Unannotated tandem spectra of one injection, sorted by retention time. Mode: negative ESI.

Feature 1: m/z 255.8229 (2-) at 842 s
219.8456:1000

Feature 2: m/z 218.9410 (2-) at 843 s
160.8415:1000 174.9899:912 198.9812:461 199.0003:457 178.9921:345 190.9923:325 170.9870:306 201.8351:297 132.9894:181 60.9393:167 159.8929:140 154.9925:139 175.0375:136 61.9873:114 184.8764:113 142.8977:110 158.8929:108 202.8877:99

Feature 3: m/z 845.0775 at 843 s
218.1314:1000 845.0772:509 744.4380:200 609.7824:188

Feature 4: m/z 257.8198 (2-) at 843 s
221.8425:1000 219.8456:439 257.8189:29

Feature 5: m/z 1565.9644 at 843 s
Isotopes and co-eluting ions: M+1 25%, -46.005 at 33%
710.7051:1000 256.2441:261

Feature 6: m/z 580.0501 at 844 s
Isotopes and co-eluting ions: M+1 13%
580.0504:1000 367.0361:77 219.0000:32 559.0391:19 560.0432:17 491.0461:13 460.6687:7 71.0681:6 85.0705:6 297.2531:6 276.0403:6

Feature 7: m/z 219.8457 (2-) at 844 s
219.8456:1000 160.8417:105 201.8350:27 129.8665:14 202.8863:13 184.8768:12 159.8934:10 201.8794:8 143.8985:7

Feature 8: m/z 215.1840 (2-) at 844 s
125.8726:1000 194.9872:403 182.8585:375 157.8627:278 166.9928:223 128.9951:119 219.1225:115 195.0068:102 159.0422:76 197.1180:62 126.8804:60 171.1023:59 116.9945:48 153.1279:48 167.0078:43 170.8703:43 97.5180:34 170.9460:29

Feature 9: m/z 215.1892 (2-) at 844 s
125.8725:1000 194.9872:338 182.8594:330 157.8626:286 166.9919:189 195.0069:95 128.9950:92 159.0418:92 60.9389:69 153.1285:69 126.8803:68 197.1185:49 170.8711:47 116.9945:47 171.1015:46 60.9419:38 125.0961:38 127.8701:33

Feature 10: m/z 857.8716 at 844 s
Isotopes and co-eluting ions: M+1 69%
857.8682:1000 60.9363:232 702.3719:164 152.9964:112 555.9261:111

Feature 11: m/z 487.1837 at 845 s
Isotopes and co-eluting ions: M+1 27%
259.1070:1000 73.0398:763 487.1839:673 173.0579:90 85.0398:87 466.9985:38 447.0010:26 283.9171:25 328.8946:25 116.9278:24

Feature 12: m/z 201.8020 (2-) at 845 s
164.8357:1000 201.8020:880 166.8328:316 159.8934:191 219.8456:36

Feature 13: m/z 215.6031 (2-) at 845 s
125.8725:1000 157.8626:245 194.9873:165 182.8591:76 126.8800:73 166.9924:70 218.9501:47 170.8701:44 159.0421:41 195.0067:41 128.9954:39 218.9255:34 127.8695:27 122.8940:23 197.1181:23

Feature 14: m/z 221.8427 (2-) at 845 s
221.8426:1000 162.8387:135 176.8368:47 203.8308:20 121.0283:14 154.9918:11 204.8838:11 186.8725:10 161.8936:10 60.9459:9 203.8755:8 219.8452:7 202.8875:6 118.8985:6 115.9201:6 184.8767:6 99.9249:5

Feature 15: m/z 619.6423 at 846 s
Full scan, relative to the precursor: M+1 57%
619.6428:1000 219.1037:128 431.2092:38 257.0083:31 414.8117:30 454.5538:29 52.9451:27

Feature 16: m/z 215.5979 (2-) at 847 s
125.8725:1000 157.8625:265 194.9877:200 219.1122:125 166.9928:118 182.8599:104 126.8801:73 128.9950:49 195.0052:42 159.0425:41 60.5853:39 170.8714:37 116.9954:34 167.0078:29 128.3206:28 127.8689:28 201.8677:27 61.9873:26

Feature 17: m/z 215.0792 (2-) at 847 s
125.8725:1000 182.8598:454 194.9873:390 157.8626:260 166.9921:208 128.9956:101 159.0423:99 219.0977:90 195.0066:85 116.9953:82 197.1182:62 126.8803:57 153.1279:55 59.0128:48 170.9446:46 60.9401:41 122.8935:41 167.0078:40

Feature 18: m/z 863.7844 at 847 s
219.1148:1000 213.0150:601 435.0233:246 188.1682:186

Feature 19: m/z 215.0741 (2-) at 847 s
125.8725:1000 182.8597:530 194.9874:406 166.9924:306 157.8626:305 159.0420:130 128.9954:104 219.1146:102 195.0067:94 153.1281:86 116.9949:71 197.1186:67 126.8801:65 186.9976:59 219.0891:56 61.9874:54 167.0080:52 171.1019:51

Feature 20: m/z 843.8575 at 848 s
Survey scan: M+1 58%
843.8578:1000 60.9399:266 301.7087:232 60.9430:138 61.9877:111

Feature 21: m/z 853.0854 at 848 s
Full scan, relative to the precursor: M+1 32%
853.0875:1000 60.9422:446 702.4376:404 332.7219:201 510.5783:193 213.0144:188 139.0357:181 501.7552:172 143.0554:159 438.3177:159 172.9429:148

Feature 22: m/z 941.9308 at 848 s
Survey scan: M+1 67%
941.9312:1000 301.7050:381 182.2132:263 835.4824:261 280.9886:246 249.2881:234 182.0596:220

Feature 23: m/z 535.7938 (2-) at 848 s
329.7868:1000 215.3587:693 215.3321:442 405.8057:259 351.8293:232 199.8511:228 60.8473:190 333.8156:189 146.9379:181 301.7050:181 60.8503:177 403.7868:160 99.9249:158 301.7940:149 257.8567:145 173.9247:134 321.8725:133 187.9423:131

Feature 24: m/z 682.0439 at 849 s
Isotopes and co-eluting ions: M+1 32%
453.0342:1000 682.0439:435 213.0146:336 143.0109:244 650.0529:102 239.0108:65 229.0094:58 60.9363:56 60.9396:51 649.0421:47 416.7904:38 409.2036:36 437.4215:33 70.9206:29 113.9607:29

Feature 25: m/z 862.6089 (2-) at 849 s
215.9798:1000 213.0143:219 60.7570:207 372.4216:101 149.4471:101 63.2428:97 630.7082:94 315.5080:93 788.1111:90 406.0182:83 61.3847:79 68.2944:75 69.3079:74

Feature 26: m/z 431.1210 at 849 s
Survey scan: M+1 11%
231.0753:1000 199.0376:560 173.0579:411 411.0047:128 390.9911:98 171.0559:85 231.0109:78 143.0492:55 60.9419:38 370.9913:32 211.0688:31 57.0085:27 350.9885:23 169.8728:23 367.6848:22 373.3982:22 150.0700:22 268.9501:20

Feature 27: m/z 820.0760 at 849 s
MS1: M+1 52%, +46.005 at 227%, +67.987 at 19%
820.0694:1000 60.9403:343 702.8033:315 662.9507:178 60.9434:167 687.8461:157

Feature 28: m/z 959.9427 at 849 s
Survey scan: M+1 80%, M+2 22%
702.9133:1000 941.9287:941 208.8292:636 302.2191:636 444.1287:583 503.0380:567 706.0624:543

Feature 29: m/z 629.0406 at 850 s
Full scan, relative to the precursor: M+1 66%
629.0401:1000 60.9470:35 60.9437:21 598.1949:14

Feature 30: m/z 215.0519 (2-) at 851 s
125.8725:1000 182.8591:623 194.9881:570 166.9925:306 157.8630:239 128.9956:152 122.8935:110 195.0076:102 159.0420:101 60.9435:94 153.1286:84 60.9467:80 126.8807:79 197.1179:70 116.9951:69 167.0081:65 174.9997:57 170.8702:56

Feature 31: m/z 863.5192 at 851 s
213.0147:1000 60.9385:474 702.1733:430 60.9355:420 435.0186:325 686.1645:298 533.2939:292 229.1830:271 572.0488:262 77.0177:261 469.9836:261 117.1113:252 166.9377:240 93.9256:223

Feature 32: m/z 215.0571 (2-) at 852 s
182.8595:1000 125.8726:979 194.9879:760 166.9925:374 157.8630:270 218.6981:192 195.0073:153 128.9951:138 159.0416:135 153.1282:129 218.6729:94 171.1022:92 167.0099:90 164.9963:90 60.5978:89 116.9951:86 175.0000:82 59.0128:71

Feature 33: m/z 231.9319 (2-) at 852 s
175.9414:1000 99.9249:947 187.9417:642 115.9200:569 186.9339:547 116.9278:492 143.9515:490 142.9436:413 100.9328:365 129.9355:341 144.9229:266 215.7669:260 84.9378:255 127.8694:217 218.9239:149 147.9465:140 157.9306:122 215.7935:104

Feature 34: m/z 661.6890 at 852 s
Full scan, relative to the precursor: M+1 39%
661.6887:1000 215.0562:810 215.0301:222 60.9439:125 629.2135:71 235.1128:70 136.1030:65 109.9785:57

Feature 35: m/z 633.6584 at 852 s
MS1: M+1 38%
633.6578:1000 215.0341:829 60.9409:109 240.2718:77 398.4167:57 333.8909:54 52.8951:51 135.0060:49

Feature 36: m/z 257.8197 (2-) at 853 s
221.8425:1000 219.8456:455 257.8199:26

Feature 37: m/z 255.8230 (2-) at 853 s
219.8456:1000

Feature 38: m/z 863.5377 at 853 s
301.7067:1000 213.0146:846 702.3145:741 60.9401:659 435.0251:418 850.2773:399 186.8329:390 525.6395:309 359.1761:307 738.9341:298 550.8807:282

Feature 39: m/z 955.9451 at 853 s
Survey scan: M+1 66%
955.9410:1000 701.6317:650 184.7848:281 78.0699:275 694.0304:257 248.2979:253 220.7673:248 314.7402:231

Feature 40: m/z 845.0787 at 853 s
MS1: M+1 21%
845.0704:1000 60.9374:975 701.6754:561 587.2439:381 515.9179:378 155.8777:368 250.1821:350

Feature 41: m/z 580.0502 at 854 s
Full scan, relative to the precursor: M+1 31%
580.0506:1000 367.0360:82 218.9878:24 560.0439:18 559.0374:18 491.0495:17 160.8413:8 451.4564:6 313.7060:6

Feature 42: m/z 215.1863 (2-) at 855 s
125.8724:1000 194.9877:550 182.8595:529 166.9925:254 157.8625:252 219.1160:185 159.0426:135 128.9956:104 153.1279:93 195.0060:91 197.1180:85 171.1027:81 116.9949:76 126.8808:68 61.9874:62 59.0129:60 60.5866:53 122.8939:50

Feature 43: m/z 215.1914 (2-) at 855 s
125.8725:1000 182.8597:637 194.9875:608 166.9919:357 157.8626:334 219.1053:188 128.9948:165 159.0421:144 195.0064:118 116.9945:105 60.5842:100 167.0080:84 153.1278:74 78.9179:70 126.8800:60 147.0052:58 164.9948:58 55.0180:55

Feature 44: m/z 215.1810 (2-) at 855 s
125.8726:1000 182.8599:589 194.9873:489 157.8629:305 166.9922:303 219.0971:162 195.0063:137 159.0424:123 128.9952:123 197.1188:101 175.0011:76 153.1284:74 126.8805:71 122.8934:71 171.1016:66 61.9873:55 186.9981:52 99.9253:44

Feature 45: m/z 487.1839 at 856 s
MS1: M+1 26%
259.1069:1000 73.0398:767 487.1833:528 173.0579:87 85.0397:70 406.9916:27 139.8770:23 124.8587:23 78.9519:22 253.0339:22 467.0065:22 293.2759:22

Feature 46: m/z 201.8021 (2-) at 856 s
164.8358:1000 201.8020:939 166.8328:304 159.8933:94 219.8457:26

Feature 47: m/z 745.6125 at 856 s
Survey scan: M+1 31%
219.1116:1000 219.0861:369 652.8736:278 185.1779:262 532.8681:261 625.4056:254 112.1027:211

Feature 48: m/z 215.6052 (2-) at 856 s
125.8725:1000 157.8625:292 194.9881:271 182.8585:142 166.9920:142 60.9402:93 126.8803:82 128.9950:76 195.0062:72 159.0415:61 127.8698:57 197.1192:52 153.1281:43 116.9948:42 201.8678:40 99.9245:40 156.7584:37 170.8706:33

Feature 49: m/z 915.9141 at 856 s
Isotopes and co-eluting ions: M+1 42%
915.9163:1000 702.6838:448 129.0906:227 654.1208:220 684.1773:216 570.5535:205

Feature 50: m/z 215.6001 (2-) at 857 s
125.8725:1000 157.8626:290 194.9879:168 182.8602:154 166.9932:143 126.8805:76 128.9953:63 159.0420:53 60.9443:50 127.8700:45 195.0065:44 153.1285:42 197.1198:41 167.0080:36 61.9876:34 170.8697:31 60.9472:29 175.3132:28

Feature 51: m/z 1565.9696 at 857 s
701.6394:1000 161.8340:853 219.7903:828 190.4259:761 701.7644:761 309.1613:732 215.1833:684 429.8703:642

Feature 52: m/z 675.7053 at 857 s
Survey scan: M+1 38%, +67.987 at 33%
675.7032:1000 60.9474:193 344.9099:75 175.2066:67 56.0235:66

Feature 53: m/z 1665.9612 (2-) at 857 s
712.3154:1000 235.1938:276 325.5336:269 376.3936:259 502.2025:250 265.3137:237

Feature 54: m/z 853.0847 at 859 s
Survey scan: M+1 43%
853.0961:1000 301.7035:651 702.8799:440 60.9397:393 60.9428:348 117.9318:224 290.9858:199 332.8228:195 227.8722:193

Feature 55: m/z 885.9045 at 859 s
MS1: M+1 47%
885.9077:1000 301.7073:294 839.8192:222 90.0812:219 306.7991:215 224.0005:204 348.1313:203

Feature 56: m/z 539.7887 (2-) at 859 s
216.4218:1000 146.9378:602 190.9290:307 280.8702:304 187.9421:278 236.8800:245 102.9479:201 60.7165:199 174.8785:170 162.9333:146 506.0342:143 99.9247:139 231.9326:134 320.7401:127 118.9428:118 87.9246:114 376.8655:114 245.1818:110

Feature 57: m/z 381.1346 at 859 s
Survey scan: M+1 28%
381.1342:1000 340.9818:142 208.0766:122 360.9958:98 240.0656:94 154.0533:91 300.9901:51 96.9589:39 320.9957:28 272.9953:21 290.9886:21

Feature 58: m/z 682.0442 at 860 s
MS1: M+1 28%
453.0339:1000 682.0428:544 213.0144:355 143.0107:190 215.9976:159 215.9710:145 650.0530:126 229.0107:51 239.0092:45 356.7810:36 92.9949:32 662.9548:31 349.0764:29 54.9611:24 272.9646:24

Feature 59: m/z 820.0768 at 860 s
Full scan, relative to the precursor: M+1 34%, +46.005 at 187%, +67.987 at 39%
820.0798:1000 509.4085:147 306.1076:141 409.7687:139 112.8854:119 175.1398:118

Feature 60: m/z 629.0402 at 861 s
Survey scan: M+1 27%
629.0396:1000 301.7104:31 609.0303:29 60.9448:17 60.9478:12 540.0451:9 179.0947:9

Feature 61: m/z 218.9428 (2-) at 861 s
174.9899:1000 160.8417:923 198.9998:500 198.9812:463 178.9929:414 170.9871:366 201.8356:285 190.9918:247 61.9874:163 175.0375:161 132.9897:129 154.9919:123 142.8972:115 152.9956:109 184.8765:105 202.8885:103 179.0093:90 129.8669:89

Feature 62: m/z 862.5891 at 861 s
213.0151:1000 60.9385:585 701.9387:573 60.9354:414 70.9016:390 406.8814:358 446.4438:322 119.8331:300

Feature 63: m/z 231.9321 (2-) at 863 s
175.9417:1000 99.9249:999 187.9418:679 115.9199:592 116.9277:513 143.9516:474 186.9339:458 100.9328:363 129.9355:336 127.8695:302 142.9435:293 144.9227:242 84.9377:232 218.9245:133 147.9459:130 157.9314:112 113.9408:83 159.8599:83

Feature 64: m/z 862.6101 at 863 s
215.7885:1000 213.0142:268 291.2093:104 99.8695:90

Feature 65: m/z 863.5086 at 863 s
213.0153:1000 60.9374:991 702.4466:875 275.2545:389 382.1672:378

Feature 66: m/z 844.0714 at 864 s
218.1730:1000 671.6125:198 355.8378:183 462.3187:180 647.2936:179 326.6655:176

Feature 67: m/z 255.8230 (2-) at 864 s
219.8456:1000

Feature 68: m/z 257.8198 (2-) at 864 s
221.8425:1000 219.8456:428 257.8189:23

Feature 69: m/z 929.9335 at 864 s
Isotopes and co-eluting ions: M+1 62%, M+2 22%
217.5138:1000 929.9217:552 301.6582:161 87.8051:149 107.1619:135

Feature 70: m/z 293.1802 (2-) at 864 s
293.1799:1000 96.9592:517 252.9879:58 272.9959:58 217.4938:49 193.1594:21 92.9943:20 242.9863:18 217.5199:17 244.9839:16 162.8389:15 233.0040:15 60.6443:15 164.8362:12 178.9913:11

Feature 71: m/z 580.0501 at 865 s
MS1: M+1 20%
580.0502:1000 367.0355:89 218.9905:26 491.0457:20 560.0417:17 559.0328:14 471.0256:8 66.9578:8 337.2457:8 118.8592:7 269.0132:7 308.8819:6 108.0894:6

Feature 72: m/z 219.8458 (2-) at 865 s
219.8456:1000 160.8416:102 201.8350:27 184.8761:15 201.8805:14 202.8868:13 129.8665:12 159.8930:10 166.8664:6

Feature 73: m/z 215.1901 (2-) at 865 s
125.8725:1000 182.8600:410 194.9876:396 157.8626:325 166.9920:269 128.9953:108 219.1275:102 159.0420:82 116.9947:72 219.1012:69 126.8804:65 195.0062:63 153.1279:56 60.5850:47 197.1177:40 149.0018:36 164.9946:34 122.8936:34

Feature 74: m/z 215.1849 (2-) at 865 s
125.8725:1000 194.9876:517 182.8594:501 157.8628:287 166.9924:267 128.9954:146 219.0939:92 195.0062:84 197.1187:79 116.9949:78 153.1283:77 159.0432:72 170.8710:70 122.8939:67 126.8804:64 219.1294:63 171.1029:51 60.9427:49

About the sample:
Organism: Danio rerio
MS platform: Thermo Q Exactive HF-X Orbitrap
Genotype: tango2 mutant
Material: muscle
Method: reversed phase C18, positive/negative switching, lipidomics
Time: 4 weeks
Sample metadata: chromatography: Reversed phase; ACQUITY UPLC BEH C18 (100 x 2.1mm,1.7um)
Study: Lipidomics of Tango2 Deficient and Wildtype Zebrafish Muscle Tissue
